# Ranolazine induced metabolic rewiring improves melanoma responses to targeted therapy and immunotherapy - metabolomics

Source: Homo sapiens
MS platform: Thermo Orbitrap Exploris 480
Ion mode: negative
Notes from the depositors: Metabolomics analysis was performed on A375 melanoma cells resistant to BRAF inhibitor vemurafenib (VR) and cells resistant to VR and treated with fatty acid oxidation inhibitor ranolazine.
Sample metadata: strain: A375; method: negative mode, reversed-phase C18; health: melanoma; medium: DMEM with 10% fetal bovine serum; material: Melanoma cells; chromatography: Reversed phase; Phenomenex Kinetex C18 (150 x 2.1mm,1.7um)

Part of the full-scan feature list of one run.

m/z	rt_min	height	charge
341.270	2.79	1.1e6	1
429.213	2.80	1.0e6	1
134.895	2.81	2.9e6	-
136.892	2.81	9.1e5	-
98.507	2.82	1.6e6	-
116.929	2.82	4.7e7	-
117.929	2.82	5.6e6	-
158.939	2.82	2.9e6	-
114.934	2.82	2.6e6	-
118.927	2.82	1.5e6	1
239.060	2.83	2.1e6	1
571.112	2.83	1.0e6	1
216.854	2.83	1.1e6	-
885.549	2.84	7.0e7	1
773.534	2.84	5.0e6	1
775.550	2.84	4.8e6	1
98.395	2.84	3.5e6	-
747.518	2.84	3.1e6	1
98.507	2.84	1.9e6	-
227.400	2.85	1.1e6	-
389.291	2.85	1.9e8	1
375.275	2.85	1.0e8	1
365.246	2.85	6.7e7	1
659.547	2.85	1.5e7	1
255.233	2.85	4.9e6	1
311.259	2.85	1.5e6	1
585.510	2.85	1.3e6	1
299.259	2.85	1.3e6	1
533.352	2.85	1.2e6	1
701.521	2.85	9.6e5	1
473.385	2.85	9.4e5	1
613.541	2.85	9.0e5	1
557.479	2.85	8.5e5	1
202.079	2.86	2.1e6	1
227.399	2.86	1.1e6	-
372.276	2.86	8.8e5	-
128.010	2.86	1.9e6	-
571.494	2.88	8.1e6	1
241.217	2.88	5.7e6	1
158.939	2.88	2.4e6	-
117.929	2.88	5.3e6	-
116.929	2.89	3.3e7	-
429.195	2.89	1.8e7	1
911.566	2.89	5.8e6	-
325.275	2.89	1.3e6	1
427.200	2.89	9.6e5	1
913.572	2.89	9.5e5	1
114.934	2.90	1.5e6	-
158.939	2.92	2.9e6	-
134.895	2.92	2.8e6	-
83.025	2.92	1.2e6	-
912.569	2.92	3.2e6	-
311.169	2.92	2.3e6	-
429.213	2.92	1.2e6	1
265.148	2.92	8.3e5	1
719.487	2.92	8.3e5	1
116.929	2.92	4.2e7	-
116.929	2.94	3.6e7	-
415.307	2.95	1.8e6	-
83.025	2.96	1.0e6	-
116.929	2.97	4.7e7	-
389.309	2.97	2.5e7	-
861.550	2.97	2.4e7	1
835.534	2.97	1.9e7	1
375.293	2.97	1.2e7	1
429.195	2.97	1.0e7	1
509.362	2.97	4.6e6	1
158.939	2.97	3.4e6	-
134.895	2.97	3.4e6	-
429.213	2.97	2.3e6	-
325.184	2.97	2.1e6	-
216.854	2.97	1.4e6	-
118.927	2.97	1.3e6	-
536.381	2.97	1.3e6	1
391.262	2.97	1.3e6	1
443.242	2.97	1.2e6	1
112.986	2.97	1.2e6	-
95.728	2.97	1.2e6	-
339.200	2.97	1.2e6	1
401.291	2.97	1.0e6	-
136.892	2.97	1.0e6	-
587.339	2.97	9.7e5	1
873.550	2.97	9.6e5	1
92.838	2.97	9.2e5	-
297.153	2.97	8.3e5	-
141.017	3.00	1.1e6	-
136.892	3.01	9.3e5	-
116.929	3.02	3.7e7	-
390.313	3.02	5.2e6	-
141.017	3.03	1.3e6	-
683.417	3.05	9.0e5	1
136.892	3.06	1.2e6	-
403.306	3.06	4.6e6	1
379.262	3.06	1.8e6	1
585.510	3.08	2.7e6	1
255.233	3.09	9.2e7	1
365.265	3.09	4.9e6	1
511.473	3.09	3.1e6	1
351.221	3.09	2.6e6	1
533.455	3.09	1.1e6	1
301.238	3.09	1.1e6	1
729.626	3.09	8.3e5	1
585.528	3.09	9.1e6	1
613.541	3.09	2.0e6	1
337.236	3.10	1.2e6	1
116.929	3.10	3.9e7	-
112.986	3.10	1.1e6	-
136.892	3.12	1.4e6	-
116.929	3.13	3.3e7	-
281.249	3.13	6.6e6	1
116.929	3.14	3.5e7	-
141.017	3.14	1.2e6	1
141.017	3.17	9.7e5	-
116.929	3.19	3.5e7	-
134.895	3.19	5.5e6	-
136.892	3.19	1.6e6	-
118.927	3.19	9.4e5	-
83.025	3.19	2.8e6	-
83.025	3.21	1.0e6	-
141.017	3.22	1.3e6	-
116.929	3.23	2.8e7	-
83.025	3.24	4.4e6	-
131.036	3.24	1.5e6	-
117.929	3.24	3.2e6	-
313.079	3.25	1.1e6	-
645.130	3.25	9.1e5	1
887.566	3.27	3.7e6	1
457.226	3.28	7.7e6	1
158.939	3.28	2.9e6	-
117.929	3.28	2.8e6	-
114.934	3.28	1.2e6	-
128.010	3.28	8.8e5	-
202.079	3.28	1.7e6	1
417.322	3.29	1.3e8	1
393.278	3.29	7.9e7	1
403.306	3.29	6.0e7	1
613.541	3.29	1.5e6	1
715.610	3.29	4.7e6	1
283.264	3.29	1.9e6	1
158.939	3.33	2.8e6	1
627.557	3.34	1.1e6	1
269.249	3.34	1.1e6	1
117.929	3.35	3.9e6	-
118.927	3.35	1.0e6	-
134.895	3.36	3.0e6	-
141.017	3.36	9.7e5	-
116.929	3.37	2.6e7	-
587.339	3.39	1.2e6	1
677.550	3.39	9.8e5	1
116.929	3.40	2.2e7	-
134.895	3.41	3.3e6	-
106.041	3.41	2.2e6	-
136.892	3.42	1.0e6	-
83.025	3.42	1.1e6	-
509.362	3.44	4.3e6	1
533.406	3.44	1.9e6	-
913.581	3.44	1.0e6	1
536.381	3.44	9.5e5	1
83.025	3.44	1.1e6	-
106.041	3.45	5.2e6	-
134.895	3.47	4.2e6	-
390.313	3.47	2.8e6	-
112.986	3.47	8.6e5	-
83.025	3.48	3.2e6	-
145.052	3.48	1.3e6	-
131.036	3.48	1.1e6	-
65.015	3.48	1.1e6	-
116.929	3.49	2.6e7	-
389.309	3.49	1.3e7	-
136.892	3.49	1.1e6	-
141.017	3.54	1.5e6	-
116.929	3.54	2.4e7	-
83.025	3.54	9.6e5	-
365.265	3.55	4.0e6	-
117.929	3.55	3.1e6	-
367.262	3.55	1.5e6	-
141.017	3.56	1.5e6	-
83.025	3.57	1.0e6	-
116.929	3.58	3.3e7	-
136.892	3.58	1.2e6	-
216.854	3.59	8.7e5	-
117.929	3.59	3.7e6	-
117.929	3.60	4.2e6	-
114.934	3.60	1.9e6	-
116.929	3.61	3.6e7	1
158.939	3.61	3.8e6	1
83.025	3.61	2.3e6	-
116.929	3.63	3.5e7	-
136.892	3.63	1.3e6	-
341.174	3.64	1.0e6	1
83.025	3.64	3.7e6	-
134.895	3.65	4.2e6	-
283.264	3.65	5.1e7	1
613.560	3.65	2.6e6	1
379.252	3.65	2.2e6	1
567.536	3.65	1.6e6	1
107.036	3.65	3.9e6	-
145.052	3.65	2.3e6	-
136.892	3.67	1.2e6	-
116.929	3.68	3.2e7	1
117.929	3.68	3.5e6	-
655.385	3.69	1.1e6	1
631.341	3.69	1.0e6	1
136.892	3.70	8.8e5	-
141.017	3.71	1.7e6	-
141.017	3.74	2.1e6	-
116.929	3.74	2.9e7	1
117.929	3.74	3.5e6	-
375.294	3.76	7.3e6	1
83.025	3.76	4.9e6	1
519.391	3.76	1.8e6	1
747.518	3.76	5.7e6	1
88.004	3.76	1.6e6	-
375.082	3.77	8.4e5	2
141.017	3.78	3.7e6	-
389.291	3.78	8.3e5	1
83.025	3.78	2.8e6	-
127.001	3.79	4.9e6	1
112.986	3.79	2.0e6	1
223.020	3.80	1.2e6	1
142.020	3.80	1.0e6	1
305.023	3.80	1.0e6	1
291.007	3.80	8.6e5	-
198.897	3.81	8.7e5	-
194.906	3.82	1.5e6	-
116.929	3.86	2.7e6	-
83.025	3.87	2.2e6	-
116.929	3.87	2.7e6	-
116.929	3.90	3.2e6	-
134.895	3.91	9.0e5	-
116.929	3.92	3.1e6	-
194.906	3.94	3.1e6	-
83.025	3.95	2.2e6	-
116.929	3.97	3.2e6	-
83.025	3.99	2.2e6	-
116.929	4.01	2.9e6	-
141.017	4.02	9.7e5	-
83.025	4.04	2.1e6	-
83.025	4.05	2.2e6	-
116.929	4.05	2.6e6	-
83.025	4.09	2.0e6	-
141.017	4.09	1.6e6	-
116.929	4.10	2.3e6	-
141.017	4.13	3.3e6	1
83.025	4.14	2.3e6	-
127.001	4.14	1.2e6	-
83.025	4.15	2.0e6	-
141.017	4.17	2.7e6	-
83.025	4.17	2.2e6	-
116.929	4.19	1.9e6	-
83.025	4.26	2.5e6	-
83.025	4.29	2.6e6	-
116.929	4.31	1.5e6	-
116.929	4.34	1.6e6	-
83.025	4.35	2.3e6	-
116.929	4.37	1.4e6	-
83.025	4.37	2.6e6	-
83.025	4.42	2.4e6	-
83.025	4.49	2.4e6	-
116.929	4.49	1.4e6	-
116.929	4.59	1.3e6	-
83.025	4.60	2.3e6	-
116.929	4.61	1.3e6	-
83.025	4.66	2.2e6	-
116.929	4.66	1.3e6	-
83.025	4.68	2.0e6	-
83.025	4.69	2.3e6	-
116.929	4.70	1.3e6	-
83.025	4.72	2.2e6	-
116.929	4.76	1.2e6	-
116.929	4.89	1.2e6	-
116.929	4.91	1.1e6	-
83.025	4.96	2.0e6	-
